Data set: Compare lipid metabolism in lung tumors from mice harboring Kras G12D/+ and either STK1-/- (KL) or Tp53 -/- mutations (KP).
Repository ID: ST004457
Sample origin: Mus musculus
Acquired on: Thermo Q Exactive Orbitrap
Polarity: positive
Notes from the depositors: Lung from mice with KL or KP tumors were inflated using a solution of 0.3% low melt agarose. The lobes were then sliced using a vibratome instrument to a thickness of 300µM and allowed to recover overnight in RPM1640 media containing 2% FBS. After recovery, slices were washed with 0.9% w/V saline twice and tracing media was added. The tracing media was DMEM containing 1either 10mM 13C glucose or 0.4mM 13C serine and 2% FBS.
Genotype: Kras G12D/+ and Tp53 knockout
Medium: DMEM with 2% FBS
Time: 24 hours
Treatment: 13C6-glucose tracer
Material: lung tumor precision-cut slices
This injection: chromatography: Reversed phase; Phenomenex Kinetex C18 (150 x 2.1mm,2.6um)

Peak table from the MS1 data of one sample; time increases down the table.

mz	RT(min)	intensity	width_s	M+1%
1502.113	12.45	1.2e6	5	91
1519.219	12.45	1.2e6	6	72
1553.167	12.45	9.8e5	5	-
1610.239	12.45	4.7e5	2	-
755.589	12.45	1.2e6	5	-
886.631	12.45	1.0e6	14	66
1488.173	12.45	8.7e5	5	67
606.509	12.45	8.6e5	6	-
1541.208	12.45	7.8e5	6	106
1444.110	12.45	7.4e5	12	102
790.535	12.46	3.7e6	9	49
603.534	12.46	2.9e6	8	-
628.537	12.46	2.8e6	6	-
776.579	12.46	2.1e6	7	-
1478.152	12.46	2.0e6	9	131
1514.198	12.46	1.4e6	6	107
1445.173	12.46	1.0e6	7	-
818.568	12.46	9.4e5	7	-
1506.090	12.46	7.4e5	3	-
1469.158	12.46	5.9e5	4	-
762.613	12.46	5.0e5	4	-
1337.866	12.47	2.1e6	10	72
1533.151	12.47	1.9e6	4	44
784.607	12.47	1.4e6	6	-
630.544	12.47	7.7e5	9	-
806.667	12.47	7.6e5	4	-
742.618	12.47	6.8e5	8	-
609.519	12.47	6.8e5	6	-
753.582	12.47	5.3e5	6	-
1462.120	12.48	4.3e6	5	72
1452.136	12.48	3.2e6	8	89
756.591	12.48	2.4e6	7	56
773.613	12.48	2.0e6	5	-
758.602	12.48	1.5e6	10	77
903.036	12.48	1.2e6	5	-
1517.117	12.48	1.1e6	5	-
1491.108	12.48	9.7e5	2	-
1489.097	12.48	8.7e5	4	-
830.509	12.48	8.1e5	6	-
1536.199	12.48	7.2e5	13	-
